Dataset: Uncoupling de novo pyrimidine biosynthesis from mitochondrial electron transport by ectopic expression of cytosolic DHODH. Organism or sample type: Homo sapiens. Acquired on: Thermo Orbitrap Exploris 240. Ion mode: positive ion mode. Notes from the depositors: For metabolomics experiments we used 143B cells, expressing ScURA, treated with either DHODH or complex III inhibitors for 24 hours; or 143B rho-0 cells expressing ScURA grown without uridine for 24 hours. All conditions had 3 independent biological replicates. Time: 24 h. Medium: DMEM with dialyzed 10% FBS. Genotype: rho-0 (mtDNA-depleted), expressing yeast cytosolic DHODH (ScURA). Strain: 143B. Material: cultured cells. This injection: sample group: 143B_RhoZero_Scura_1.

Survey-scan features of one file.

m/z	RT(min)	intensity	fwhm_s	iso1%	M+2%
232.842	14.92	2.5e5	10	-	-
354.780	14.92	2.2e5	13	-	-
290.839	14.92	1.8e5	12	-	-
420.752	14.92	1.7e5	13	-	-
628.735	14.92	1.3e5	13	-	-
482.752	14.92	1.3e5	13	-	-
460.745	14.92	1.2e5	15	-	-
444.796	14.92	1.1e5	13	-	-
356.778	14.92	9.6e4	10	-	-
180.872	14.92	9.3e4	10	-	-
460.771	14.92	8.7e4	10	-	-
234.840	14.92	8.0e4	10	-	-
650.717	14.92	7.9e4	15	-	-
566.735	14.92	7.8e4	14	-	-
750.673	14.92	6.8e4	13	-	-
812.674	14.92	6.3e4	10	-	-
274.865	14.93	3.6e5	21	-	-
314.788	14.93	2.4e5	10	-	-
312.821	14.93	1.9e5	16	-	-
398.770	14.93	1.5e5	11	-	-
316.786	14.93	9.4e4	10	-	-
644.709	14.93	8.8e4	11	-	-
544.753	14.93	8.1e4	12	-	-
728.692	14.93	7.2e4	11	-	-
276.832	14.93	7.1e4	8	-	-
520.708	14.93	6.8e4	10	-	-
436.726	14.93	6.5e4	10	-	-
214.927	14.95	2.9e5	19	-	-
232.040	14.95	1.2e5	23	-	-
542.690	14.95	9.0e4	12	-	-
400.768	14.95	6.5e4	11	-	-
252.883	14.97	4.5e5	14	-	-
254.881	15.00	7.0e4	14	-	-
666.691	15.00	6.3e4	12	-	-
334.803	15.03	1.2e5	19	-	-
374.796	15.09	8.0e4	22	-	-
318.829	15.12	1.7e5	16	-	-
358.822	15.12	1.3e5	13	-	-
424.793	15.14	7.3e4	21	-	-
402.811	15.14	7.1e4	15	-	-
340.882	15.17	1.0e6	4	-	-
356.856	15.17	1.0e6	7	-	-
396.849	15.17	6.3e5	10	-	-
380.875	15.17	4.6e5	4	-	-
334.874	15.17	4.1e5	9	-	-
372.830	15.17	3.9e5	11	-	-
318.900	15.17	3.5e5	4	-	-
462.821	15.17	3.5e5	10	-	-
412.823	15.17	3.2e5	10	-	-
446.847	15.17	3.1e5	3	-	-
418.857	15.17	2.5e5	4	-	-
402.883	15.17	2.5e5	4	-	-
208.939	15.17	2.3e5	4	-	-
424.865	15.17	2.2e5	3	-	-
440.839	15.17	2.1e5	5	-	-
224.913	15.17	2.0e5	6	-	-
478.795	15.17	2.0e5	10	-	-
252.890	15.17	1.8e5	4	-	-
268.902	15.17	1.8e5	5	-	-
502.814	15.17	1.7e5	4	-	-
252.929	15.17	1.7e5	4	-	-
502.839	15.17	1.5e5	11	-	-
292.883	15.17	1.3e5	4	-	-
480.857	15.17	1.2e5	8	-	-
542.858	15.17	1.1e5	12	-	-
456.813	15.17	1.1e5	9	-	-
586.822	15.17	1.1e5	4	-	-
434.831	15.17	1.1e5	11	-	-
564.840	15.17	1.0e5	9	-	-
518.787	15.17	9.8e4	9	-	-
524.821	15.17	9.6e4	23	-	-
518.813	15.17	9.0e4	8	-	-
296.918	15.17	8.9e4	4	-	-
584.759	15.17	8.4e4	9	-	-
396.875	15.17	8.2e4	9	-	-
648.822	15.17	7.8e4	15	-	-
496.831	15.17	7.6e4	12	-	-
312.892	15.17	7.1e4	9	-	-
330.877	15.17	7.0e4	9	-	-
261.131	15.17	6.9e4	7	-	-
540.795	15.17	6.7e4	11	-	-
358.854	15.17	6.7e4	5	-	-
580.813	15.17	6.3e4	9	-	-
171.113	15.25	1.1e6	10	-	-
168.946	15.28	6.2e5	25	-	-
408.819	15.28	1.1e5	26	-	-
492.802	15.30	6.8e4	26	-	-
386.837	15.31	1.3e5	32	-	-
554.803	15.31	8.0e4	25	-	-
532.820	15.31	7.8e4	27	-	-
448.812	15.31	7.5e4	22	-	-
578.847	15.31	6.7e4	19	-	-
470.820	15.33	1.0e5	28	-	-
516.846	15.33	8.6e4	22	-	-
392.846	15.34	1.6e5	20	-	-
348.882	15.36	1.7e5	26	-	-
538.828	15.36	1.0e5	16	-	-
282.910	15.36	7.4e4	34	-	-
454.846	15.37	1.1e5	20	-	-
304.892	15.37	7.9e4	25	-	-
286.881	15.39	5.4e5	25	-	-
326.874	15.39	2.9e5	25	-	-
448.838	15.39	7.1e4	33	-	-
494.864	15.39	6.5e4	19	-	-
590.792	15.39	6.4e4	21	-	-
370.864	15.41	1.8e5	24	-	-
546.828	15.41	1.2e5	25	-	-
432.864	15.41	7.9e4	22	-	-
342.848	15.42	2.1e5	35	-	-
264.899	15.44	9.3e5	34	-	-
484.827	15.44	1.6e5	26	-	-
343.145	15.44	1.1e5	30	-	-
568.809	15.44	7.9e4	26	-	-
426.856	15.45	8.5e4	36	-	-
462.845	15.47	3.6e5	34	-	-
364.856	15.47	1.2e5	37	-	-
562.802	15.50	1.1e5	30	-	-
302.855	15.52	3.5e5	38	-	-
682.774	15.52	9.1e4	31	-	-
584.784	15.52	7.4e4	30	-	-
194.085	15.55	7.7e5	41	-	-
280.873	15.55	6.3e5	45	-	-
478.819	15.56	2.8e5	31	-	-
500.801	15.56	1.2e5	35	-	-
698.748	15.56	7.3e4	26	-	-
194.085	15.61	9.1e5	4	-	-
676.766	15.61	1.1e5	27	-	-
258.891	15.63	6.6e5	52	-	-
440.863	15.63	4.3e5	42	-	-
654.784	15.66	1.2e5	30	-	-
240.144	15.66	1.1e5	5	-	-
274.865	15.67	1.8e5	28	-	-
660.792	15.67	9.9e4	31	-	-
456.837	15.69	3.4e5	35	-	-
494.793	15.69	1.2e5	27	-	-
692.740	15.70	7.0e4	22	-	-
212.089	15.70	6.5e4	17	-	-
236.909	15.75	7.0e5	43	-	-
418.881	15.75	5.9e5	68	-	-
616.827	15.75	2.0e5	52	-	-
638.810	15.75	1.4e5	41	-	-
472.811	15.75	1.2e5	26	-	-
252.883	15.75	1.1e5	30	-	-
274.910	15.78	3.2e5	4	-	-
610.820	15.81	2.0e5	33	-	-
450.829	15.81	1.1e5	24	-	-
428.847	15.81	6.8e4	25	-	-
632.802	15.83	1.5e5	30	-	-
434.855	15.84	4.0e5	40	-	-
277.095	15.84	9.5e4	18	-	-
214.927	15.86	3.2e5	46	-	-
240.144	15.86	1.3e5	25	-	-
412.873	15.88	4.5e5	37	-	-
176.966	15.89	8.4e4	41	-	-
212.089	15.89	7.9e4	34	-	-
566.856	15.92	7.2e4	32	-	-
104.071	15.94	7.4e5	65	-	-
588.838	15.97	1.9e5	28	-	-
792.793	15.98	7.4e4	51	-	-
390.891	16.00	2.2e5	40	-	-
594.845	16.02	3.2e5	110	-	-
74.097	16.02	8.0e4	5	-	-
396.899	16.03	9.9e5	115	-	-
786.784	16.03	6.7e4	29	-	-
286.213	16.13	8.2e4	117	-	-
212.089	16.14	8.9e4	34	-	-
764.802	16.14	8.0e4	31	-	-
176.967	16.14	7.7e4	32	-	-
240.144	16.16	1.1e5	11	-	-
84.044	16.16	7.3e4	191	-	-
104.071	16.20	9.1e5	26	-	-
240.143	16.25	1.1e5	17	-	-
572.863	16.27	5.7e5	98	-	-
176.974	16.27	1.7e5	8	-	-
770.811	16.27	1.2e5	82	-	-
302.976	16.27	8.1e4	109	-	-
283.175	16.28	1.1e5	298	-	-
596.822	16.28	8.0e4	93	-	-
212.101	16.31	1.0e5	40	-	-
176.976	16.31	7.0e4	75	-	-
158.961	16.34	1.5e5	102	-	-
414.863	16.38	7.2e4	79	-	-
176.966	16.44	7.3e4	23	-	-
315.942	16.47	1.7e5	93	-	-
271.227	16.50	2.8e5	198	-	-
280.994	16.50	1.8e5	98	-	-
550.869	16.50	1.0e5	68	-	-
212.089	16.50	8.8e4	23	-	-
212.089	16.50	8.2e4	7	-	-
178.975	16.53	1.1e5	107	-	-
107.070	16.53	8.3e4	208	-	-
195.123	16.55	9.0e5	397	-	-
550.881	16.55	8.7e5	83	-	-
235.966	16.55	2.7e5	98	-	-
240.143	16.55	1.2e5	22	-	-
314.217	16.55	6.6e4	286	-	-
253.216	16.58	6.7e4	197	-	-
289.237	16.59	7.6e4	223	-	-
748.828	16.61	2.1e5	86	-	-
176.974	16.61	1.9e5	5	-	-
